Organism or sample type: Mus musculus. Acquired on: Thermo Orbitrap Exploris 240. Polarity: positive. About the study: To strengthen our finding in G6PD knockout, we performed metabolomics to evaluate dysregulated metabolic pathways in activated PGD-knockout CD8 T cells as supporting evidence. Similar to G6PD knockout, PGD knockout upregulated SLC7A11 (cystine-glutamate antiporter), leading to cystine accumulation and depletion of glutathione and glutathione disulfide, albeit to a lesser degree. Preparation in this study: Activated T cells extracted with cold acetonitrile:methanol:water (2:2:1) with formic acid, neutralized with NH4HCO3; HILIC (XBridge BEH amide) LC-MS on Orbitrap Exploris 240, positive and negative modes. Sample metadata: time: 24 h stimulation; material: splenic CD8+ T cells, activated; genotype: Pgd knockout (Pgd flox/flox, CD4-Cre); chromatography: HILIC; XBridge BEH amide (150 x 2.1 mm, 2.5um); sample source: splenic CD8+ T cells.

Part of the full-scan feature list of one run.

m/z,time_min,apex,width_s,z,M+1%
322.993,13.76,3.5e5,7,1,6
341.003,13.76,2.0e5,7,-,-
261.036,13.76,1.5e5,7,-,-
225.016,13.76,1.4e5,6,-,-
468.121,13.76,9.5e4,9,1,13
444.031,13.76,9.3e4,7,1,21
278.063,13.76,8.7e4,6,-,-
127.039,13.76,8.6e4,6,-,-
339.108,13.76,6.9e4,7,-,-
343.010,13.76,4.9e4,6,-,-
311.136,13.76,4.3e4,20,-,-
207.005,13.76,3.7e4,6,-,-
234.087,13.79,2.4e5,7,1,9
360.150,13.79,1.6e5,9,1,12
291.130,13.79,9.4e4,9,-,-
186.052,13.79,7.4e4,6,-,-
506.945,13.79,5.9e4,6,1,36
523.971,13.79,5.6e4,7,-,-
506.958,13.79,5.1e4,8,-,-
582.953,13.79,4.9e4,6,-,-
272.071,13.79,4.2e4,7,-,-
505.003,13.79,3.8e4,6,-,-
248.035,13.81,5.5e4,9,-,-
483.992,13.83,4.4e5,9,1,15
132.066,13.86,5.0e5,12,-,-
233.915,13.86,3.8e5,43,-,-
229.118,13.86,3.5e5,8,1,5
290.123,13.86,1.2e5,50,-,-
176.103,13.86,8.5e4,9,-,-
240.152,13.89,3.8e5,32,-,-
184.073,13.89,2.0e5,5,-,-
523.998,13.89,1.9e5,10,1,21
164.008,13.89,1.3e5,8,-,-
147.022,13.89,5.2e4,43,-,-
283.045,13.89,3.9e4,6,-,-
157.083,13.91,6.5e4,11,-,-
171.149,13.96,3.6e5,225,1,9
134.118,13.96,3.0e5,74,-,-
174.087,13.96,8.6e4,56,-,-
213.123,13.96,5.9e4,12,-,-
128.070,13.96,3.9e4,57,-,-
278.910,13.96,3.9e4,33,-,-
196.126,13.99,4.9e5,220,1,11
391.284,13.99,2.6e5,56,1,27
170.081,13.99,1.7e5,5,-,-
226.122,13.99,1.1e5,54,-,-
173.078,13.99,1.1e5,46,-,-
152.070,13.99,4.9e4,14,-,-
266.105,13.99,4.7e4,17,-,-
425.044,13.99,4.6e4,9,-,-
195.116,13.99,4.4e4,10,-,-
294.058,13.99,4.4e4,14,-,-
178.159,13.99,4.2e4,76,-,-
189.057,13.99,4.2e4,34,-,-
163.133,14.01,2.5e5,92,1,9
185.071,14.01,1.9e5,10,-,-
212.149,14.01,1.9e5,17,-,-
135.101,14.01,1.9e5,17,-,-
157.133,14.01,1.6e5,69,-,-
277.032,14.01,1.5e5,13,-,-
139.123,14.01,1.0e5,69,-,-
199.180,14.01,9.9e4,51,1,16
196.154,14.01,9.8e4,21,-,-
123.055,14.01,9.8e4,5,-,-
337.142,14.01,9.4e4,39,1,13
310.176,14.01,7.0e4,8,-,-
279.159,14.01,6.7e4,45,-,-
207.159,14.01,5.7e4,23,-,-
242.126,14.01,5.2e4,8,-,-
194.117,14.01,5.1e4,19,-,-
160.133,14.01,4.9e4,7,-,-
420.332,14.01,4.9e4,21,-,-
193.144,14.01,4.6e4,23,-,-
183.101,14.01,4.5e4,44,-,-
169.122,14.01,3.7e4,17,-,-
684.203,14.01,3.7e4,21,-,-
287.222,14.01,3.6e4,13,-,-
171.138,14.01,3.6e4,75,-,-
162.129,14.01,3.6e4,23,-,-
125.071,14.01,3.5e4,10,-,-
186.112,14.01,3.5e4,14,-,-
142.122,14.01,3.4e4,84,-,-
125.107,14.01,3.4e4,13,-,-
206.055,14.03,7.1e5,10,1,5
367.139,14.03,6.3e5,8,1,9
340.028,14.03,1.7e5,13,-,-
125.000,14.03,1.5e5,8,-,-
304.098,14.03,1.5e5,8,-,-
263.050,14.03,1.3e5,11,-,-
487.098,14.03,4.9e4,7,-,-
326.014,14.03,4.8e4,11,-,-
372.124,14.03,4.6e4,10,-,-
421.983,14.03,4.2e4,10,-,-
172.097,14.03,4.2e4,22,-,-
199.169,14.03,4.0e4,173,-,-
180.086,14.03,3.8e4,37,-,-
222.029,14.03,3.7e4,8,-,-
329.005,14.03,3.4e4,56,-,-
366.053,14.06,1.9e5,13,-,-
342.017,14.06,1.7e5,11,-,-
304.032,14.06,1.3e5,11,-,-
221.897,14.06,8.9e4,38,-,-
152.128,14.06,7.5e4,53,-,-
186.221,14.06,7.2e4,92,-,-
235.634,14.06,6.7e4,8,-,-
382.075,14.06,5.7e4,11,-,-
624.236,14.06,5.4e4,39,-,-
239.129,14.06,5.2e4,47,-,-
212.897,14.06,5.1e4,14,-,-
283.122,14.06,5.1e4,83,-,-
164.143,14.06,5.1e4,88,-,-
142.035,14.06,4.9e4,17,-,-
212.128,14.06,4.8e4,53,-,-
191.164,14.06,4.3e4,19,-,-
195.117,14.06,4.2e4,47,-,-
625.739,14.06,4.1e4,13,2,93
364.064,14.06,4.1e4,10,-,-
406.111,14.06,3.9e4,10,-,-
241.184,14.06,3.9e4,14,-,-
308.185,14.06,3.8e4,158,-,-
133.086,14.08,3.4e5,94,1,6
349.001,14.08,1.4e5,13,-,-
227.659,14.08,1.1e5,9,-,-
273.130,14.08,1.1e5,17,-,-
634.744,14.08,7.9e4,14,2,56
163.075,14.08,7.3e4,87,-,-
202.180,14.08,5.5e4,75,-,-
210.899,14.08,5.4e4,16,-,-
130.159,14.08,5.2e4,109,-,-
151.111,14.08,3.9e4,61,-,-
284.207,14.10,1.8e5,30,-,-
168.123,14.10,1.2e5,52,-,-
177.112,14.10,1.2e5,21,-,-
219.899,14.10,9.4e4,38,-,-
328.233,14.10,6.4e4,18,-,-
363.999,14.10,5.9e4,14,-,-
132.964,14.10,5.1e4,49,-,-
287.018,14.10,4.2e4,11,-,-
409.200,14.10,4.1e4,23,-,-
186.160,14.10,3.8e4,23,-,-
315.152,14.13,6.0e5,9,1,10
240.180,14.13,3.3e5,38,-,-
130.966,14.13,1.2e5,54,-,-
237.911,14.13,9.8e4,47,-,-
288.253,14.13,8.4e4,47,-,-
237.196,14.13,6.3e4,38,-,-
149.013,14.13,6.3e4,34,-,-
436.342,14.13,4.7e4,19,-,-
550.217,14.13,3.5e4,59,-,-
382.200,14.15,6.1e4,19,-,-
247.140,14.15,4.7e4,10,-,-
240.990,14.18,6.4e4,28,-,-
304.124,14.18,4.0e4,25,-,-
222.979,14.18,3.8e4,31,-,-
340.931,14.18,3.7e4,21,-,-
324.845,14.18,3.6e4,50,-,-
254.938,14.18,3.6e4,32,-,-
233.915,14.21,5.2e5,26,-,-
235.913,14.21,4.7e5,59,-,-
200.998,14.21,1.5e5,48,-,-
156.102,14.21,5.1e4,10,-,-
146.980,14.23,5.5e5,44,-,-
196.126,14.23,4.7e5,36,-,-
176.961,14.23,7.8e4,35,-,-
198.943,14.26,4.4e4,30,-,-
156.077,14.29,6.3e5,16,-,-
142.948,14.29,7.9e4,33,-,-
177.123,14.29,5.7e4,20,-,-
223.045,14.32,9.4e4,32,-,-
157.083,14.38,1.1e5,35,-,-
295.150,14.41,3.3e5,11,1,9
170.092,14.41,3.1e5,26,-,-
164.128,14.41,1.3e5,48,-,-
337.172,14.44,2.7e5,7,1,12
158.922,14.44,7.3e4,12,-,-
131.118,14.47,5.8e4,44,-,-
294.854,14.47,5.6e4,10,-,-
297.022,14.47,3.8e4,10,-,-
252.873,14.47,3.6e4,10,-,-
522.202,14.51,6.9e4,10,-,-
375.098,14.51,4.7e4,17,-,-
212.852,14.54,3.4e5,6,-,-
310.829,14.54,7.3e4,36,-,-
304.161,14.54,4.9e4,10,-,-
160.901,14.57,3.0e5,10,-,-
250.808,14.57,2.1e5,8,-,-
162.009,14.57,1.4e5,67,-,-
136.940,14.61,5.6e5,6,-,-
178.873,14.61,4.3e5,8,-,-
348.784,14.61,5.2e4,36,-,-
173.057,14.67,2.5e5,34,-,-
250.941,14.67,1.1e5,67,-,-
252.939,14.67,1.0e5,68,-,-
176.892,14.67,5.5e4,28,-,-
388.720,14.70,9.9e4,32,-,-
390.718,14.70,3.9e4,32,-,-
202.155,14.75,2.5e5,28,1,6
123.055,14.77,5.4e4,9,-,-
125.071,14.77,3.7e4,6,-,-
191.050,14.80,7.8e4,32,-,-
